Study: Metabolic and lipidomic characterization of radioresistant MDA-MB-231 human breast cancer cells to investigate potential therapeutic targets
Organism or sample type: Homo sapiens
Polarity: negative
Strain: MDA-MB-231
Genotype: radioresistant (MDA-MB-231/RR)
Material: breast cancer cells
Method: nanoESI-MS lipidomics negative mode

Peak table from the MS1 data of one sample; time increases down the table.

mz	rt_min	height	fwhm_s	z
617.3	1.17	4.1e3	3	-
626.2	1.17	4.1e3	11	-
642.1	1.17	4.0e3	8	-
791.4	1.17	3.6e3	4	-
844.5	1.17	3.5e3	1	-
618.1	1.17	3.5e3	5	-
831.8	1.17	3.5e3	14	1
834.2	1.17	3.2e3	1	-
634.1	1.17	2.8e3	11	-
580.1	1.17	4.6e3	5	-
809.1	1.17	4.5e3	6	-
633.0	1.17	4.1e3	13	-
1069.1	1.17	3.1e3	4	1
886.5	1.17	5.8e3	3	1
613.9	1.17	5.6e3	5	-
600.8	1.17	3.4e3	8	-
1096.1	1.17	2.8e3	1	-
611.0	1.18	6.5e3	3	-
818.4	1.18	5.4e3	6	1
560.0	1.18	4.8e3	9	-
805.6	1.18	4.8e3	7	-
589.3	1.18	3.8e3	1	-
1066.3	1.18	3.6e3	12	-
618.1	1.18	3.6e3	4	-
774.6	1.18	3.5e3	5	-
834.5	1.18	3.2e3	12	-
816.6	1.18	3.2e3	4	1
864.7	1.18	3.1e3	3	1
1090.2	1.18	3.0e3	3	1
641.4	1.18	2.9e3	3	-
1096.6	1.18	2.8e3	2	-
612.2	1.18	6.6e3	7	-
535.8	1.18	5.1e3	1	-
599.6	1.18	4.0e3	6	-
632.6	1.18	3.9e3	13	-
556.7	1.18	3.0e3	1	-
1014.9	1.18	3.0e3	3	-
534.4	1.18	2.8e3	1	-
552.6	1.18	2.8e3	3	-
598.6	1.18	3.2e3	1	-
606.9	1.18	6.7e3	8	-
592.4	1.18	5.8e3	2	-
1062.2	1.18	4.1e3	2	-
540.0	1.18	4.0e3	7	1
810.3	1.18	3.7e3	9	1
624.1	1.18	3.7e3	6	-
644.2	1.18	2.9e3	2	-
831.5	1.19	4.3e3	9	-
640.1	1.19	3.9e3	4	-
1041.9	1.19	2.9e3	3	-
1031.7	1.19	2.9e3	1	-
718.6	1.19	5.4e3	3	-
559.8	1.19	4.4e3	3	-
1040.5	1.19	3.6e3	9	-
1067.7	1.19	3.5e3	11	1
1064.7	1.19	3.1e3	6	-
667.2	1.19	3.1e3	4	-
591.6	1.19	3.0e3	4	-
833.0	1.19	2.9e3	6	-
1063.6	1.19	2.9e3	7	-
569.1	1.19	2.8e3	2	-
576.2	1.19	4.5e3	1	-
593.2	1.19	3.8e3	6	-
592.6	1.19	3.6e3	2	-
567.5	1.19	3.5e3	2	-
568.3	1.20	6.5e3	3	-
550.1	1.20	4.7e3	9	-
533.0	1.20	3.8e3	2	-
608.3	1.20	5.8e3	1	-
718.6	1.20	5.5e3	5	-
761.1	1.20	5.2e3	5	-
886.5	1.20	4.5e3	3	-
581.3	1.20	4.1e3	6	-
766.5	1.20	3.4e3	7	1
591.4	1.20	3.1e3	6	-
611.6	1.20	4.9e3	2	-
538.0	1.21	5.3e3	7	-
556.9	1.21	4.9e3	13	-
557.2	1.21	4.7e3	3	-
534.3	1.21	3.8e3	1	-
721.6	1.21	3.4e3	3	-
749.6	1.21	2.8e3	7	-
631.8	1.21	3.5e3	2	-
509.0	1.21	4.9e3	10	-
576.0	1.21	4.3e3	8	-
599.0	1.21	3.2e3	12	-
569.4	1.21	2.8e3	1	-
591.1	1.21	4.2e3	10	-
624.4	1.21	3.7e3	6	-
588.0	1.21	5.7e3	14	-
559.5	1.21	4.7e3	2	-
617.1	1.21	3.5e3	4	-
750.6	1.21	3.4e3	9	1
539.9	1.21	3.2e3	1	1
592.1	1.22	5.7e3	6	-
550.1	1.22	5.1e3	2	-
600.0	1.22	3.9e3	2	-
626.2	1.22	3.1e3	7	-
511.0	1.22	5.3e3	9	1
589.8	1.22	4.5e3	4	-
540.1	1.22	3.9e3	7	-
509.1	1.22	5.3e3	6	-
511.1	1.22	5.1e3	7	-
818.4	1.22	4.7e3	6	-
887.6	1.22	4.3e3	7	-
551.3	1.22	3.9e3	7	-
615.1	1.22	3.7e3	3	-
595.7	1.22	5.0e3	2	-
595.4	1.22	4.8e3	1	-
557.9	1.22	4.3e3	5	-
597.0	1.22	3.7e3	2	-
600.4	1.22	3.2e3	2	-
611.3	1.23	6.5e3	8	-
612.4	1.23	6.1e3	11	-
583.7	1.23	6.0e3	2	-
641.0	1.23	3.0e3	15	-
580.2	1.23	5.1e3	7	-
534.3	1.23	4.0e3	3	-
578.2	1.23	6.2e3	5	-
575.7	1.23	3.1e3	4	-
538.2	1.24	5.2e3	10	-
1030.7	1.24	3.2e3	11	-
510.0	1.24	3.1e3	9	-
567.4	1.24	3.6e3	1	-
624.1	1.24	2.8e3	8	-
534.6	1.24	6.1e3	4	-
785.1	1.24	5.8e3	2	-
761.8	1.24	3.9e3	1	-
809.6	1.24	3.4e3	1	-
557.0	1.24	5.5e3	9	-
863.6	1.24	3.4e3	2	-
641.9	1.24	3.2e3	19	-
591.3	1.24	3.2e3	4	-
582.4	1.25	6.8e3	8	-
593.3	1.25	4.2e3	7	-
556.4	1.25	3.8e3	4	-
775.6	1.25	3.2e3	4	1
536.5	1.25	7.1e3	2	-
1038.4	1.25	3.4e3	1	-
618.0	1.25	3.1e3	8	-
833.4	1.25	3.0e3	2	-
721.6	1.25	2.9e3	2	-
761.5	1.25	5.1e3	2	-
632.4	1.25	4.3e3	4	-
640.0	1.25	3.8e3	11	-
567.6	1.25	3.4e3	1	-
1066.9	1.25	3.0e3	4	-
666.3	1.25	4.1e3	2	-
642.4	1.25	2.9e3	1	-
614.4	1.26	4.7e3	2	-
509.6	1.26	4.5e3	3	-
863.6	1.26	4.1e3	1	-
835.7	1.26	3.6e3	4	1
667.2	1.26	3.4e3	7	-
750.6	1.26	3.2e3	7	-
558.0	1.26	3.7e3	6	-
552.3	1.26	3.3e3	3	-
747.6	1.26	6.8e3	3	-
807.9	1.26	6.7e3	1	-
790.4	1.26	5.0e3	11	1
835.5	1.26	4.3e3	10	-
590.4	1.26	4.2e3	2	-
818.4	1.26	4.1e3	4	-
581.0	1.26	3.5e3	12	-
598.5	1.26	3.0e3	6	-
693.6	1.26	3.0e3	15	1
616.0	1.26	7.0e3	7	-
559.3	1.26	6.3e3	2	-
886.6	1.26	4.9e3	4	-
534.2	1.26	4.1e3	8	-
589.8	1.26	3.7e3	1	-
581.2	1.26	3.4e3	11	-
556.5	1.26	3.0e3	2	-
785.1	1.27	5.2e3	4	-
784.0	1.27	3.3e3	4	-
569.3	1.27	3.2e3	2	-
774.5	1.27	3.0e3	6	-
667.1	1.27	2.9e3	6	-
590.2	1.27	5.9e3	10	-
567.1	1.27	5.8e3	8	-
609.7	1.27	5.8e3	3	-
593.6	1.27	4.4e3	1	-
618.2	1.27	3.4e3	7	-
833.4	1.27	3.3e3	1	-
1044.7	1.27	2.9e3	2	-
587.9	1.27	5.6e3	2	-
718.6	1.27	5.3e3	6	-
617.0	1.27	3.9e3	11	-
633.9	1.27	3.3e3	2	-
1040.5	1.27	2.9e3	6	-
595.0	1.27	4.8e3	2	-
576.2	1.27	4.4e3	8	-
861.5	1.27	2.9e3	5	-
1064.6	1.27	2.8e3	4	-
614.1	1.27	5.3e3	12	-
790.7	1.27	3.1e3	2	-
766.6	1.27	2.8e3	6	-
616.6	1.28	4.5e3	3	-
540.1	1.28	3.7e3	5	-
589.2	1.28	3.7e3	11	-
616.8	1.28	3.5e3	3	-
1090.4	1.28	2.8e3	6	1
580.2	1.28	5.4e3	5	-
560.3	1.28	4.6e3	8	-
597.5	1.28	3.7e3	4	-
615.1	1.28	3.6e3	5	-
805.5	1.28	3.5e3	7	-
611.0	1.28	6.8e3	2	-
760.9	1.28	4.3e3	1	-
1066.1	1.28	3.2e3	11	-
721.5	1.28	3.0e3	4	-
748.6	1.28	4.9e3	4	-
511.3	1.28	4.2e3	6	-
863.6	1.28	3.7e3	2	-
509.1	1.29	5.0e3	11	-
719.6	1.29	3.7e3	6	-
1041.5	1.29	2.9e3	9	-
808.7	1.29	4.4e3	6	-
762.3	1.29	3.3e3	10	-
590.9	1.29	3.0e3	3	-
633.3	1.29	2.9e3	3	-
775.5	1.29	2.9e3	7	-
747.6	1.29	7.0e3	3	-
606.8	1.29	5.7e3	1	-
593.6	1.29	5.7e3	1	-
758.2	1.29	4.7e3	17	-
560.2	1.29	4.5e3	10	-
615.1	1.29	3.7e3	3	-
604.8	1.29	3.2e3	12	-
597.9	1.29	3.1e3	1	-
864.6	1.29	2.9e3	7	-
612.7	1.29	6.2e3	16	-
806.3	1.29	4.2e3	11	-
616.0	1.30	7.0e3	8	-
631.1	1.30	4.1e3	2	-
576.4	1.30	4.1e3	2	-
579.1	1.30	3.9e3	5	-
666.3	1.30	3.8e3	2	-
600.0	1.30	3.6e3	3	-
508.7	1.30	3.3e3	2	-
762.7	1.30	3.1e3	4	-
831.3	1.30	3.0e3	8	-
610.7	1.30	7.1e3	4	-
807.7	1.30	7.0e3	13	-
596.2	1.30	6.7e3	4	-
595.9	1.30	5.4e3	3	-
766.5	1.30	3.6e3	5	-
783.8	1.30	3.6e3	5	-
806.9	1.30	3.6e3	1	-
819.5	1.30	3.2e3	6	-
549.1	1.30	3.0e3	13	-
559.8	1.30	4.2e3	4	-
784.7	1.30	3.8e3	6	-
569.3	1.30	3.2e3	8	-
577.0	1.30	2.9e3	8	-
761.5	1.30	5.4e3	3	-
508.8	1.30	4.1e3	2	-
810.0	1.30	3.4e3	4	-
721.5	1.30	2.8e3	8	-
575.8	1.30	3.9e3	4	-
599.9	1.30	3.9e3	4	-
551.3	1.31	4.1e3	6	-
1042.4	1.31	3.0e3	8	-
596.9	1.31	3.6e3	4	-
566.8	1.31	5.0e3	2	-
632.2	1.31	4.0e3	3	-
600.1	1.31	4.0e3	8	-
552.2	1.31	3.6e3	6	-
810.5	1.31	3.1e3	5	-
511.0	1.31	4.6e3	3	-
533.0	1.31	3.1e3	6	-
540.1	1.31	3.7e3	6	-
834.5	1.31	3.5e3	16	-
568.2	1.32	7.1e3	5	-
567.1	1.32	5.6e3	7	-
552.0	1.32	3.7e3	3	-
819.5	1.32	3.6e3	2	-
634.2	1.32	3.5e3	12	-
581.5	1.32	3.4e3	4	-
1067.8	1.32	3.1e3	8	-
610.0	1.32	6.3e3	2	-
580.3	1.32	4.9e3	13	-
550.2	1.32	4.6e3	4	-
631.7	1.32	3.0e3	2	-
789.1	1.32	7.1e3	5	-
666.1	1.32	5.0e3	2	-
611.9	1.32	6.1e3	5	-
863.6	1.32	3.7e3	3	-
758.6	1.32	3.3e3	8	-
626.2	1.32	2.9e3	11	-
594.9	1.33	4.2e3	4	-
640.1	1.33	3.8e3	6	-
566.4	1.33	7.1e3	2	-
632.8	1.33	4.3e3	10	-
631.0	1.33	3.5e3	14	-
592.3	1.33	4.5e3	1	-
607.6	1.33	4.0e3	5	-
636.0	1.33	2.8e3	9	-
607.0	1.33	5.6e3	2	-
535.7	1.33	4.4e3	1	-
593.1	1.33	3.5e3	7	-
833.7	1.33	3.4e3	11	-
747.9	1.33	4.9e3	1	-
886.6	1.33	3.9e3	3	-
588.4	1.33	3.4e3	2	-
722.5	1.33	3.2e3	6	-
634.2	1.33	2.8e3	8	-
577.9	1.34	6.3e3	3	-
597.3	1.34	4.3e3	9	-
640.2	1.34	4.1e3	5	-
591.0	1.34	4.0e3	8	-
591.7	1.34	3.7e3	2	-
818.4	1.34	4.5e3	6	1
593.6	1.34	4.7e3	2	-
834.3	1.34	4.1e3	10	-
759.4	1.34	3.7e3	1	-
625.9	1.34	2.9e3	5	-
1056.4	1.34	2.8e3	2	-
595.5	1.34	5.4e3	3	-
1066.1	1.34	3.4e3	9	-
611.9	1.34	7.0e3	7	-
761.1	1.34	5.1e3	4	-
576.0	1.34	4.7e3	3	-
576.9	1.34	3.0e3	5	-
593.2	1.35	3.8e3	7	-
844.3	1.35	3.0e3	2	-
556.2	1.35	2.9e3	4	-
1014.7	1.35	2.8e3	9	1
590.1	1.35	5.2e3	7	-
758.3	1.35	4.4e3	8	-
580.5	1.35	4.2e3	5	-
550.4	1.35	4.1e3	2	-
832.4	1.35	3.6e3	9	-
809.5	1.35	3.9e3	4	-
534.5	1.35	4.5e3	2	-
886.6	1.36	4.8e3	3	-
666.2	1.36	4.4e3	5	-
835.6	1.36	3.8e3	7	-
805.4	1.36	3.4e3	4	-
1040.7	1.36	3.0e3	10	1
608.8	1.36	6.5e3	5	-
540.1	1.36	3.7e3	3	-
642.1	1.36	3.2e3	8	-
596.2	1.36	7.0e3	8	-
807.4	1.36	6.4e3	7	-
632.1	1.36	5.0e3	5	-
618.2	1.36	3.5e3	3	-
633.6	1.36	3.2e3	5	-
744.7	1.36	2.8e3	5	-
748.5	1.36	4.9e3	4	-
551.0	1.36	4.0e3	6	-
630.1	1.36	3.2e3	10	-
666.5	1.36	3.2e3	2	-
508.4	1.36	3.0e3	5	-
1068.0	1.36	2.8e3	2	-
624.2	1.36	2.8e3	3	-
718.6	1.36	5.4e3	11	1
538.7	1.36	5.2e3	1	-
819.4	1.36	3.3e3	1	-
722.6	1.36	3.1e3	5	-
637.0	1.36	2.8e3	7	-
568.2	1.37	6.3e3	4	-
592.1	1.37	6.0e3	17	-
550.1	1.37	5.4e3	7	-
1067.4	1.37	4.2e3	8	-
776.6	1.37	3.5e3	4	-
588.0	1.37	6.6e3	10	-
578.3	1.37	5.5e3	1	-
552.1	1.37	4.2e3	4	-
614.6	1.37	2.9e3	3	-
591.6	1.37	2.8e3	3	-
613.0	1.37	5.8e3	8	-
748.7	1.37	5.2e3	3	1
560.0	1.37	4.7e3	7	-
808.9	1.37	4.2e3	10	-
806.8	1.37	3.9e3	6	-
600.3	1.37	3.1e3	2	-
617.2	1.37	3.0e3	2	-
639.9	1.37	3.5e3	6	-
1038.9	1.37	3.3e3	11	-
833.6	1.37	3.3e3	10	-
1062.5	1.37	3.0e3	5	-
789.0	1.37	5.6e3	4	-
809.3	1.37	3.9e3	5	-
549.2	1.37	3.6e3	5	-
810.4	1.37	3.5e3	5	-
550.6	1.37	3.0e3	2	-
639.8	1.37	2.9e3	3	-
785.1	1.38	5.6e3	5	-
576.0	1.38	4.6e3	6	-
599.8	1.38	4.3e3	5	-
888.7	1.38	3.7e3	3	1
577.1	1.38	3.4e3	13	-
618.1	1.38	3.4e3	9	-
789.6	1.38	4.8e3	1	1
509.4	1.38	4.7e3	2	-
831.5	1.38	3.5e3	2	-
512.1	1.38	3.0e3	11	-
539.0	1.38	6.6e3	5	-
612.4	1.38	6.3e3	6	-
